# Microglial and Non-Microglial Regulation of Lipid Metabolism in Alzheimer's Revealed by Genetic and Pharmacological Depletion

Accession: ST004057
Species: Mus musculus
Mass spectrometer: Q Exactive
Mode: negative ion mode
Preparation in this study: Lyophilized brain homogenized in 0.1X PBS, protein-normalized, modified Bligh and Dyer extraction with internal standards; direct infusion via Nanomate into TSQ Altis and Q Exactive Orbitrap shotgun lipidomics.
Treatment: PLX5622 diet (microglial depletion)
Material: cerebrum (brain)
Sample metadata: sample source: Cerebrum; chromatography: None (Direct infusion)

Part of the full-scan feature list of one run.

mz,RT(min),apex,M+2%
728.558,1.16,4.3e4,-
744.552,1.16,4.2e4,-
716.521,1.16,4.1e4,-
776.556,1.16,3.5e4,-
778.573,1.16,3.4e4,-
866.588,1.16,1.9e4,-
771.978,1.17,1.9e4,-
830.589,1.18,2.6e4,-
812.539,1.18,6.5e4,-
573.327,1.18,3.5e4,-
863.607,1.18,3.4e4,-
850.548,1.18,2.5e4,-
772.986,1.19,6.2e4,-
763.001,1.19,4.1e4,-
785.488,1.19,3.3e4,-
742.938,1.19,3.2e4,-
722.969,1.19,3.0e4,-
880.509,1.19,2.6e4,-
684.539,1.19,2.4e4,-
675.485,1.19,2.4e4,-
775.933,1.19,2.2e4,-
617.355,1.19,2.1e4,-
826.549,1.19,2.0e4,-
665.349,1.19,1.9e4,-
661.059,1.19,1.9e4,-
746.468,1.19,1.9e4,-
711.475,1.20,3.0e4,-
710.372,1.20,2.9e4,-
759.476,1.20,2.6e4,-
712.483,1.20,2.4e4,-
808.567,1.21,2.0e4,-
775.545,1.24,7.7e4,-
746.970,1.24,2.0e4,-
728.510,1.25,4.7e4,-
559.951,1.25,3.6e4,-
692.940,1.25,3.3e4,-
754.572,1.25,2.9e4,-
834.484,1.25,2.8e4,-
874.605,1.25,2.7e4,-
601.360,1.25,2.0e4,-
724.448,1.25,2.0e4,-
785.992,1.25,1.9e4,-
725.049,1.25,1.9e4,-
677.072,1.25,1.9e4,-
916.849,1.28,6.0e4,-
686.474,1.29,6.1e5,-
760.985,1.29,6.9e4,-
812.538,1.29,5.7e4,-
727.545,1.29,4.3e4,-
784.484,1.29,4.0e4,-
678.463,1.29,3.9e4,-
892.615,1.29,3.9e4,-
749.530,1.29,3.8e4,-
776.557,1.29,3.7e4,-
948.839,1.29,3.1e4,-
600.510,1.29,2.6e4,-
768.543,1.29,2.4e4,-
709.941,1.29,2.4e4,-
840.529,1.29,2.4e4,-
651.133,1.29,2.4e4,-
846.525,1.29,2.3e4,-
860.542,1.29,2.2e4,-
721.335,1.29,2.1e4,-
666.441,1.29,2.0e4,-
629.095,1.29,2.0e4,-
718.959,1.29,2.0e4,-
770.526,1.29,1.9e4,-
643.552,1.29,1.9e4,-
732.975,1.29,1.8e4,-
557.308,1.30,2.4e4,-
752.006,1.31,1.9e4,-
812.540,1.32,5.9e4,-
780.528,1.32,3.2e4,-
599.526,1.32,2.5e4,-
675.940,1.32,1.9e4,-
732.479,1.32,1.9e4,-
880.607,1.32,1.8e4,-
722.512,1.32,3.9e4,-
834.564,1.33,2.2e4,-
699.014,1.33,2.1e4,-
880.509,1.36,2.1e4,-
982.840,1.44,1.1e5,-
678.463,1.44,2.7e4,-
689.078,1.44,1.9e4,-
642.943,1.45,2.9e4,-
961.936,1.45,2.0e4,-
678.463,1.48,2.7e4,-
834.485,1.48,2.5e4,-
660.551,1.48,1.9e4,-
943.538,1.48,1.9e4,-
748.473,1.49,1.6e5,-
762.506,1.49,9.9e4,-
812.541,1.49,6.2e4,-
739.001,1.49,5.4e4,-
792.542,1.49,3.7e4,-
728.009,1.49,3.6e4,-
776.557,1.49,3.5e4,-
844.604,1.49,3.5e4,-
703.402,1.49,3.3e4,-
587.318,1.49,2.8e4,-
678.402,1.49,2.8e4,-
744.951,1.49,2.2e4,-
854.495,1.49,2.1e4,-
907.531,1.49,2.1e4,-
768.543,1.49,2.0e4,-
723.514,1.49,1.9e4,-
850.548,1.50,2.7e4,-
966.849,1.50,2.1e4,-
786.563,1.50,2.1e4,-
560.959,1.50,2.0e4,-
749.476,1.54,6.4e4,-
834.581,1.55,3.9e4,-
611.094,1.55,3.7e4,-
788.522,1.55,2.0e4,-
651.386,1.56,3.3e4,-
592.947,1.56,2.8e4,-
649.040,1.56,2.8e4,-
826.513,1.56,2.4e4,-
901.542,1.56,2.3e4,-
725.049,1.56,2.2e4,-
635.025,1.56,1.9e4,-
760.985,1.57,4.1e4,-
728.558,1.57,3.9e4,-
744.553,1.57,3.7e4,-
754.573,1.57,2.9e4,-
934.940,1.57,2.7e4,-
825.452,1.57,2.4e4,-
743.540,1.57,2.4e4,-
740.008,1.57,2.3e4,-
684.998,1.57,2.2e4,-
834.565,1.57,2.0e4,-
637.022,1.57,2.0e4,-
717.524,1.57,1.9e4,-
775.022,1.57,1.8e4,-
697.017,1.63,2.8e4,-
615.079,1.63,2.5e4,-
665.053,1.63,2.4e4,-
713.030,1.63,2.1e4,-
812.539,1.66,5.5e4,-
892.615,1.66,3.4e4,-
727.545,1.66,3.2e4,-
792.542,1.66,3.5e4,-
778.573,1.66,3.1e4,-
761.993,1.71,6.2e4,-
751.545,1.71,3.7e4,-
942.924,1.71,3.4e4,-
942.805,1.71,3.2e4,-
780.528,1.71,3.1e4,-
599.526,1.71,2.7e4,-
678.463,1.71,2.6e4,-
723.455,1.71,2.5e4,-
894.941,1.71,2.3e4,-
691.526,1.71,2.2e4,-
759.977,1.71,2.1e4,-
759.010,1.71,2.0e4,-
651.037,1.71,2.0e4,-
765.431,1.71,1.9e4,-
796.511,1.71,1.9e4,-
724.430,1.72,3.9e4,-
695.020,1.72,2.3e4,-
809.550,1.72,2.2e4,-
730.978,1.72,1.9e4,-
681.004,1.73,2.1e4,-
838.539,1.73,2.2e4,-
661.059,1.79,1.9e4,-
812.539,1.80,3.6e4,-
779.576,1.80,2.0e4,-
958.919,1.84,2.1e4,-
788.522,1.85,1.8e4,-
675.939,1.88,2.0e4,-
659.945,1.88,1.9e4,-
649.040,1.89,2.5e4,-
576.953,1.90,2.9e4,-
609.948,2.00,2.5e4,-
644.958,2.00,2.0e4,-
788.973,2.04,3.2e4,-
910.936,2.07,3.9e4,-
647.044,2.07,2.0e4,-
683.001,2.08,2.2e4,-
790.535,2.09,3.4e5,15
774.542,2.09,1.4e5,-
750.542,2.09,1.1e5,-
763.508,2.09,8.3e4,-
772.526,2.09,6.9e4,-
700.526,2.09,5.0e4,-
716.521,2.09,4.8e4,-
728.558,2.09,4.7e4,-
905.619,2.09,4.5e4,-
744.553,2.09,4.4e4,-
776.559,2.09,4.2e4,-
806.545,2.09,3.8e4,-
780.528,2.09,3.2e4,-
876.621,2.09,2.5e4,-
768.544,2.09,2.5e4,-
600.511,2.09,2.0e4,-
863.608,2.09,1.9e4,-
727.001,2.13,3.5e4,-
788.522,2.13,3.1e4,-
927.934,2.13,2.8e4,-
732.975,2.18,1.9e4,-
